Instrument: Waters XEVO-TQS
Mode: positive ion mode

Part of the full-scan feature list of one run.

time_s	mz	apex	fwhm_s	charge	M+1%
549	342.887	7.2e7	56	-	-
549	343.336	7.2e7	51	-	-
549	343.399	6.6e7	49	-	-
549	342.695	6.0e7	49	-	-
549	463.089	6.0e7	44	-	-
549	462.961	5.7e7	44	-	-
549	463.217	5.6e7	43	-	-
549	342.631	5.5e7	41	-	-
549	463.025	5.4e7	45	-	-
549	463.281	5.1e7	61	-	-
549	463.153	5.0e7	61	-	-
549	462.833	5.0e7	34	-	-
549	462.897	4.9e7	53	-	-
549	462.769	4.7e7	44	-	-
549	463.345	4.4e7	61	-	-
549	401.068	4.3e7	29	-	-
549	346.024	3.9e7	61	-	-
549	462.705	3.7e7	53	-	-
549	463.409	3.5e7	70	-	-
549	346.408	3.4e7	54	-	-
549	342.567	3.3e7	28	-	-
549	359.913	2.9e7	78	-	-
549	463.473	2.8e7	65	-	-
549	343.591	2.6e7	65	-	-
549	463.537	2.6e7	54	-	-
549	343.656	2.5e7	58	-	-
549	343.976	2.4e7	52	-	-
549	343.911	2.2e7	54	-	-
549	344.104	2.2e7	56	-	-
549	343.719	2.2e7	45	-	-
549	463.601	2.2e7	53	-	-
549	343.848	2.1e7	56	-	-
549	344.232	2.1e7	57	-	-
549	344.296	2.1e7	62	-	-
549	369.898	2.0e7	39	-	-
549	346.536	1.9e7	60	-	-
549	361.769	1.8e7	92	-	-
549	331.367	1.8e7	68	-	-
549	389.163	1.8e7	72	-	-
549	344.424	1.7e7	50	-	-
